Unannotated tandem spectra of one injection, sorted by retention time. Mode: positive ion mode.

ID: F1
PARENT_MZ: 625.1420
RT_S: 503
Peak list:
(145.0286 7)
(177.0550 100)
(178.0590 15)
(287.0533 13)
(288.0551 4)
(321.0933 8)
(321.1323 6)
(339.1036 17)
(340.1166 4)

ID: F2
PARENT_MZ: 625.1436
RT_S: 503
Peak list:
(145.0314 3)
(177.0550 100)
(178.0591 10)
(287.0569 13)
(321.0966 5)
(339.1103 11)
(340.1068 3)

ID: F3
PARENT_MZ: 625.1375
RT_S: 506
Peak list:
(145.0288 4)
(177.0553 100)
(178.0561 12)
(287.0538 17)
(321.0967 6)
(321.1369 4)
(339.1075 13)
(340.1101 4)

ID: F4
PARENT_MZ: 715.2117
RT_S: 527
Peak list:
(177.0561 100)
(178.0618 9)
(179.0702 17)
(180.0695 6)
(303.0880 5)
(339.0961 16)
(501.1710 6)

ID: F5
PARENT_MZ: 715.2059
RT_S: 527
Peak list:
(163.0447 5)
(177.0559 100)
(178.0627 7)
(179.0721 12)
(180.0751 4)
(339.1028 14)
(340.1029 5)

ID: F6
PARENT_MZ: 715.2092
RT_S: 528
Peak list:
(145.0304 4)
(163.0424 4)
(177.0560 100)
(178.0621 10)
(179.0722 12)
(195.0642 4)
(197.0813 3)
(339.0994 19)
(340.1219 4)

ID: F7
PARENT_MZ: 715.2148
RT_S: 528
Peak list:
(163.0401 5)
(177.0564 100)
(178.0573 15)
(179.0685 19)
(195.0731 3)
(321.0915 4)
(339.1063 30)

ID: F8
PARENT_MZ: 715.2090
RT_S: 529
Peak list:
(145.0274 4)
(163.0418 9)
(177.0548 100)
(178.0605 11)
(179.0731 17)
(339.1046 21)

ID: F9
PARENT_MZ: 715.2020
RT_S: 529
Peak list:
(145.0256 4)
(163.0408 9)
(177.0551 100)
(178.0585 9)
(179.0673 12)
(339.1075 14)
(340.1153 6)
(552.3708 3)

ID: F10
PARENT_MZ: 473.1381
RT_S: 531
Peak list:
(85.0257 5)
(127.0404 3)
(131.0489 7)
(145.0312 3)
(149.0569 11)
(150.0598 5)
(163.0394 100)
(164.0430 11)
(181.0547 4)
(307.0807 7)
(311.1000 6)
(325.0918 7)

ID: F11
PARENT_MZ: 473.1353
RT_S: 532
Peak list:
(109.0249 3)
(123.0426 4)
(131.0462 8)
(145.0276 3)
(149.0591 17)
(163.0391 100)
(163.1075 3)
(164.0458 12)
(181.0542 3)
(265.0869 3)
(283.0922 4)
(307.0841 6)
(311.0926 5)
(325.0827 4)

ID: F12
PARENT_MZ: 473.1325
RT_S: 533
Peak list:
(85.0282 3)
(123.0448 4)
(131.0485 6)
(149.0612 18)
(163.0391 100)
(164.0417 13)
(181.0466 4)
(283.0930 4)
(307.0815 13)
(311.0881 4)
(325.0895 5)

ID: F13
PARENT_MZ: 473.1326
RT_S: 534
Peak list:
(123.0412 3)
(131.0485 8)
(149.0596 14)
(163.0385 100)
(164.0441 14)
(181.0486 3)
(265.0815 4)
(307.0845 8)
(311.0894 7)

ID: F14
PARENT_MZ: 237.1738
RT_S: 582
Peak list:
(67.0527 34)
(81.0692 54)
(93.0704 44)
(95.0514 34)
(95.0854 79)
(105.0707 36)
(107.0852 100)
(109.1026 70)
(119.0858 48)
(121.1025 41)
(123.0810 33)
(137.0957 70)
(178.1305 30)
(220.1783 39)

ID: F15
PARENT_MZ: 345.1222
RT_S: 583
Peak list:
(67.0550 14)
(81.0682 10)
(93.0734 7)
(95.0858 59)
(96.0888 8)
(213.0497 7)
(217.0488 100)
(218.0521 10)
(227.0791 11)
(230.0532 11)
(231.0669 13)
(265.1255 12)
(293.1193 15)
(311.1178 9)

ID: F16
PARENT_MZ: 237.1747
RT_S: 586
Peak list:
(79.0534 38)
(81.0710 68)
(93.0706 53)
(95.0493 43)
(95.0858 100)
(105.0692 47)
(107.0852 91)
(109.1008 71)
(119.0869 58)
(121.1016 59)
(123.0811 38)
(135.1152 41)
(137.0969 65)
(220.1825 40)

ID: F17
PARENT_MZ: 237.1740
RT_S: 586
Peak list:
(81.0705 36)
(93.0691 44)
(95.0494 33)
(95.0856 82)
(105.0712 37)
(107.0854 100)
(109.1001 70)
(119.0846 51)
(121.1007 52)
(122.0738 31)
(123.0802 45)
(135.1181 36)
(137.0966 63)
(161.1317 36)

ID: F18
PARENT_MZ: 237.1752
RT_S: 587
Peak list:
(79.0538 34)
(81.0705 63)
(93.0714 48)
(95.0469 40)
(95.0867 96)
(105.0708 48)
(107.0861 100)
(109.1011 74)
(119.0862 48)
(121.1008 67)
(123.0797 46)
(135.1178 48)
(137.0949 68)
(220.1786 34)

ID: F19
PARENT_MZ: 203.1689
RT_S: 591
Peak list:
(67.0534 25)
(79.0536 12)
(81.0681 28)
(91.0549 23)
(95.0858 37)
(105.0695 89)
(107.0867 22)
(109.1030 29)
(119.0861 100)
(121.0984 19)
(133.1011 40)
(145.1006 18)
(147.1166 58)
(161.1329 21)

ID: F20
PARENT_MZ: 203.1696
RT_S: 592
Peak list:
(67.0539 18)
(81.0700 21)
(91.0546 44)
(93.0691 20)
(95.0862 45)
(105.0699 98)
(107.0857 43)
(109.1029 28)
(119.0854 100)
(121.1005 22)
(133.1024 36)
(145.1035 23)
(147.1174 45)
(161.1293 29)

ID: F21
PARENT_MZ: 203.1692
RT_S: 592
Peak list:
(67.0535 22)
(79.0551 21)
(81.0717 26)
(91.0560 21)
(93.0720 18)
(95.0838 44)
(105.0701 100)
(107.0826 21)
(109.1016 22)
(119.0855 94)
(121.1032 18)
(133.1052 49)
(147.1176 40)
(161.1308 19)

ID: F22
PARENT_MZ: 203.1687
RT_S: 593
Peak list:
(67.0549 20)
(69.0706 16)
(79.0537 19)
(91.0535 32)
(93.0710 18)
(95.0861 33)
(105.0704 88)
(107.0846 30)
(109.1002 24)
(119.0870 100)
(133.1025 31)
(145.1009 22)
(147.1171 48)
(161.1321 36)

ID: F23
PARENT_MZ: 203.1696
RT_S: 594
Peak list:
(79.0541 24)
(81.0685 24)
(91.0531 28)
(93.0703 15)
(95.0855 39)
(105.0699 89)
(107.0892 14)
(109.1019 22)
(119.0854 100)
(121.1013 13)
(133.1023 29)
(145.1003 17)
(147.1191 31)
(161.1298 16)

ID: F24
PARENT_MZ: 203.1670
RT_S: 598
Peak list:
(67.0528 23)
(81.0715 21)
(91.0546 33)
(93.0745 21)
(95.0860 30)
(105.0692 100)
(107.0864 31)
(109.1012 32)
(119.0844 67)
(133.1013 32)
(147.1167 59)
(148.1196 14)
(159.1133 17)
(161.1333 16)

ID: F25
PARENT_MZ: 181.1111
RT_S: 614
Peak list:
(67.0520 22)
(69.0326 13)
(79.0547 16)
(91.0582 16)
(93.0705 52)
(95.0874 26)
(105.0695 33)
(107.0857 100)
(119.0911 17)
(121.0650 15)
(121.1020 49)
(135.1172 61)
(145.0978 29)
(163.1112 30)

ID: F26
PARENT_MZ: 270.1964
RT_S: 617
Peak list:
(81.0695 14)
(95.0869 21)
(109.1019 23)
(111.0829 31)
(123.0810 28)
(161.0957 19)
(175.1462 28)
(189.1643 26)
(193.1606 17)
(199.1518 21)
(207.1741 34)
(217.1596 100)
(218.1595 19)
(235.1672 61)

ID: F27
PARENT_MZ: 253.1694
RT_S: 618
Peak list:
(81.0707 65)
(95.0845 100)
(105.0683 81)
(107.0859 42)
(111.0807 98)
(119.0862 40)
(123.0823 50)
(133.1001 58)
(161.0950 64)
(175.1478 73)
(189.1649 48)
(193.1574 43)
(199.1507 74)
(217.1570 95)

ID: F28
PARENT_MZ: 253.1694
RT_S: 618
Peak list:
(81.0701 52)
(93.0689 39)
(95.0854 100)
(105.0683 57)
(109.1011 38)
(111.0807 74)
(123.0797 71)
(135.1176 37)
(161.0963 75)
(175.1487 69)
(189.1628 38)
(193.1564 43)
(199.1483 61)
(217.1596 90)

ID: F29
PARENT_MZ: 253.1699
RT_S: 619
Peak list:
(93.0696 43)
(95.0864 88)
(105.0699 52)
(107.0863 45)
(111.0809 93)
(119.0873 42)
(123.0812 76)
(133.1022 61)
(135.1180 46)
(161.0971 79)
(175.1494 100)
(189.1659 41)
(199.1491 57)
(217.1614 94)

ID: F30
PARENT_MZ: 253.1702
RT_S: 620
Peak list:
(81.0696 32)
(95.0863 81)
(105.0696 46)
(107.0863 40)
(111.0802 78)
(119.0861 44)
(123.0808 70)
(133.1022 44)
(135.1182 49)
(161.0968 57)
(175.1488 81)
(189.1637 35)
(199.1491 47)
(217.1590 100)

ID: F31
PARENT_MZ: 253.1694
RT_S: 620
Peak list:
(81.0703 43)
(95.0856 97)
(107.0843 40)
(111.0807 98)
(119.0855 42)
(121.0993 41)
(123.0815 52)
(133.1020 46)
(135.1177 55)
(161.0958 66)
(175.1482 84)
(189.1641 44)
(199.1486 57)
(217.1588 100)

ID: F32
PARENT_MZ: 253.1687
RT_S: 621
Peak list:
(81.0692 48)
(93.0718 36)
(95.0847 100)
(105.0699 42)
(111.0806 88)
(121.1007 42)
(123.0802 70)
(133.1007 44)
(135.1172 42)
(161.0958 77)
(175.1501 85)
(189.1628 52)
(199.1476 75)
(217.1564 85)

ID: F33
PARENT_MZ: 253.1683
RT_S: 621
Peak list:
(81.0687 61)
(93.0703 31)
(95.0855 100)
(107.0838 51)
(109.1024 32)
(111.0805 96)
(123.0809 74)
(133.1015 38)
(135.1166 30)
(161.0974 66)
(175.1478 76)
(189.1615 51)
(199.1497 78)
(217.1589 100)

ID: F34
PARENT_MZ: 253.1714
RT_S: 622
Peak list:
(81.0703 55)
(95.0869 82)
(105.0706 47)
(111.0810 91)
(119.0852 47)
(121.1007 50)
(123.0797 88)
(133.1016 52)
(135.1149 63)
(161.0954 94)
(175.1492 86)
(189.1636 42)
(199.1473 82)
(217.1585 100)

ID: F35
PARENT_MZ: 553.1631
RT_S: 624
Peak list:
(120.0806 3)
(121.0317 4)
(145.0269 12)
(145.0654 5)
(177.0539 100)
(178.0576 16)
(179.0861 3)
(482.3466 4)

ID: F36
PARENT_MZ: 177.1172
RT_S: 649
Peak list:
(65.0414 5)
(77.0410 9)
(91.0575 8)
(93.0703 11)
(95.0461 6)
(121.0646 100)
(122.0666 15)
(135.0917 5)

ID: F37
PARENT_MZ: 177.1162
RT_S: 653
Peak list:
(77.0382 11)
(91.0561 14)
(92.0572 3)
(93.0680 6)
(117.0752 5)
(119.0810 5)
(121.0654 100)
(122.0682 5)

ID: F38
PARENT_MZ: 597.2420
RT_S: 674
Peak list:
(85.0260 6)
(127.0415 6)
(145.0355 6)
(177.0564 100)
(178.0605 6)
(179.0519 5)
(195.0668 10)
(247.1957 5)
(425.1116 15)

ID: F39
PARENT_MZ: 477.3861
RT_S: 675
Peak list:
(95.0830 17)
(107.0831 10)
(109.1040 9)
(123.1204 9)
(133.0986 13)
(147.1192 20)
(149.1314 9)
(161.1333 21)
(163.1448 9)
(175.1470 9)
(203.1794 100)
(204.1837 25)
(221.1901 60)
(222.1933 15)

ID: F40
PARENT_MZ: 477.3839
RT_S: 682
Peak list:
(95.0871 13)
(105.0679 7)
(107.0837 7)
(109.1003 10)
(119.0858 15)
(121.1008 11)
(133.1008 8)
(147.1187 17)
(161.1337 19)
(163.1477 10)
(203.1801 100)
(204.1859 34)
(221.1901 47)
(222.1968 10)

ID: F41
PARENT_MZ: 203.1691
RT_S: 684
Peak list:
(67.0537 30)
(69.0703 24)
(79.0551 17)
(81.0712 29)
(91.0539 33)
(93.0692 19)
(95.0853 42)
(105.0701 100)
(107.0834 26)
(109.1025 40)
(119.0873 96)
(121.1020 15)
(133.1014 43)
(147.1182 51)

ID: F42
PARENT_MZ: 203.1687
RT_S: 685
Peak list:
(67.0540 40)
(69.0717 15)
(79.0561 22)
(81.0706 31)
(91.0555 33)
(93.0714 25)
(95.0854 63)
(105.0714 96)
(107.0864 29)
(109.1016 36)
(119.0861 100)
(121.1032 23)
(133.1012 55)
(147.1182 48)

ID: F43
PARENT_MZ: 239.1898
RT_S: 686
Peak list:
(67.0548 24)
(81.0694 22)
(83.0861 13)
(95.0852 29)
(105.0702 30)
(107.0880 31)
(109.1018 100)
(110.1050 10)
(119.0838 37)
(121.0999 20)
(123.1185 27)
(147.1188 16)
(149.1321 15)
(151.1129 10)

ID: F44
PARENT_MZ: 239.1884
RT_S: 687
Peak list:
(67.0535 39)
(69.0684 14)
(81.0691 38)
(93.0722 18)
(95.0855 42)
(105.0672 17)
(107.0859 35)
(109.1028 100)
(119.0846 17)
(121.1023 17)
(123.1172 24)
(147.1211 21)
(149.1303 24)
(163.1436 15)

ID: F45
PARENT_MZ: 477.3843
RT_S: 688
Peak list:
(95.0860 6)
(109.0989 7)
(119.0877 5)
(121.0997 3)
(133.1012 4)
(147.1190 5)
(161.1311 18)
(162.1350 5)
(163.1437 5)
(175.1475 9)
(203.1800 100)
(204.1838 16)
(221.1927 23)
(222.1891 7)

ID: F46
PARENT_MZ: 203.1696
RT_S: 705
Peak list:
(67.0537 21)
(81.0707 21)
(91.0540 25)
(93.0730 22)
(95.0850 42)
(105.0698 100)
(109.1000 15)
(117.0731 11)
(119.0847 58)
(121.1026 14)
(133.1049 17)
(145.1024 10)
(147.1169 25)
(148.1176 11)

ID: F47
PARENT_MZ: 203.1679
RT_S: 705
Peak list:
(67.0543 16)
(79.0526 22)
(81.0691 28)
(91.0549 17)
(93.0705 28)
(95.0866 17)
(105.0702 100)
(107.0842 28)
(109.1012 16)
(119.0860 41)
(121.1022 16)
(123.1154 13)
(133.1009 27)
(147.1209 24)

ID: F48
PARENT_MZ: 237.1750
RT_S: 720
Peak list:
(81.0695 44)
(91.0535 28)
(93.0708 37)
(95.0858 91)
(105.0713 57)
(107.0849 100)
(109.1004 82)
(119.0864 55)
(121.1025 62)
(135.1177 36)
(145.1031 39)
(147.1150 46)
(159.1178 35)
(161.1351 40)

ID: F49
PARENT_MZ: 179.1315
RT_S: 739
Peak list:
(79.0525 12)
(81.0698 18)
(97.0649 92)
(98.0679 6)
(109.0651 100)
(110.0688 11)
(123.0787 6)
(126.9871 6)
(159.1073 6)

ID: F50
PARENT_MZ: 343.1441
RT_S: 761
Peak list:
(69.0694 25)
(95.0853 100)
(195.0802 21)
(199.0772 29)
(201.0538 22)
(213.0874 60)
(215.0733 64)
(227.0715 25)
(241.0853 26)
(243.0678 26)
(251.1471 58)
(279.1360 42)
(297.1507 41)
(325.1453 62)

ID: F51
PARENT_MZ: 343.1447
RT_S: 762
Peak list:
(95.0866 100)
(173.0601 34)
(195.0797 36)
(201.0535 57)
(203.0671 31)
(213.0912 92)
(215.0710 97)
(227.0726 48)
(241.0859 50)
(243.0673 40)
(251.1447 99)
(279.1410 52)
(297.1483 77)
(325.1447 66)

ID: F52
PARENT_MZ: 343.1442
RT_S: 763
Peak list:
(95.0848 100)
(173.0614 24)
(195.0815 27)
(199.0760 36)
(213.0900 65)
(215.0711 77)
(227.0746 22)
(241.0857 35)
(243.0671 29)
(251.1425 62)
(279.1408 32)
(297.1504 33)
(325.1434 67)
(326.1430 20)

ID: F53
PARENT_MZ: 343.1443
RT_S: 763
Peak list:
(95.0855 100)
(173.0606 25)
(195.0805 20)
(199.0753 44)
(201.0562 36)
(213.0573 27)
(213.0933 67)
(215.0708 69)
(227.1081 20)
(241.0863 36)
(251.1412 69)
(279.1396 36)
(297.1504 40)
(325.1430 60)

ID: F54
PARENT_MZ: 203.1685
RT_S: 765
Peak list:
(67.0538 46)
(79.0549 26)
(81.0695 47)
(91.0553 51)
(93.0696 38)
(95.0862 84)
(105.0701 100)
(107.0855 89)
(108.0929 20)
(109.1009 53)
(119.0846 58)
(121.0985 22)
(133.1027 34)
(147.1163 45)

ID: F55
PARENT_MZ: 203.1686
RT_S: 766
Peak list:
(67.0541 43)
(77.0383 12)
(79.0544 24)
(81.0702 56)
(91.0552 31)
(93.0702 46)
(95.0862 85)
(105.0692 100)
(107.0856 81)
(109.1012 85)
(119.0852 66)
(121.1038 19)
(133.1004 40)
(147.1167 52)

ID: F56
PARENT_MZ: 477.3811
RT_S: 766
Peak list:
(81.0700 12)
(95.0868 26)
(107.0854 27)
(109.1023 21)
(119.0863 11)
(121.1006 16)
(133.1022 19)
(135.1223 12)
(139.1098 12)
(147.1170 27)
(153.1298 18)
(161.1327 16)
(203.1801 100)
(204.1833 22)

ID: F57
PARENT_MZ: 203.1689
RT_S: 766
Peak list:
(67.0547 41)
(79.0546 20)
(81.0704 66)
(91.0540 48)
(93.0700 59)
(95.0863 100)
(105.0701 98)
(107.0859 78)
(109.1014 85)
(119.0858 84)
(121.1014 26)
(133.1015 42)
(147.1170 65)
(161.1317 18)

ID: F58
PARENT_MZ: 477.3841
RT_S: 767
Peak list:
(81.0686 9)
(93.0691 12)
(95.0856 31)
(105.0703 12)
(107.0864 26)
(109.1014 31)
(119.0862 12)
(121.1017 11)
(133.1003 14)
(147.1177 28)
(153.1264 19)
(161.1335 14)
(203.1798 100)
(204.1820 16)

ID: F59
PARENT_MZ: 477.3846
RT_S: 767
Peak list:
(81.0701 11)
(93.0703 11)
(95.0860 26)
(105.0705 10)
(107.0862 27)
(109.1017 29)
(119.0863 10)
(123.1174 10)
(133.1011 13)
(147.1169 32)
(153.1284 20)
(161.1335 15)
(203.1803 100)
(204.1839 18)

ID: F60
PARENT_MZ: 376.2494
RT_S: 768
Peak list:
(69.0729 18)
(125.0705 20)
(209.1292 82)
(210.1286 20)
(274.1960 23)
(275.1804 30)
(292.2061 100)
(293.1912 71)
(294.1839 28)
(302.1858 81)
(302.2506 19)
(303.1835 45)
(313.1681 19)
(358.2352 27)

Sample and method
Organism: Eremophila ionantha
Instrument: micrOTOF-Q II
Material: leaf extract
Phylogenetic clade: h3
Setting: eremean
Dataset: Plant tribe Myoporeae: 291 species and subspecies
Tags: Eremophila, Scrophulariaceae, Myoporeae, diterpenoid, serrulatane, viscidane
MassIVE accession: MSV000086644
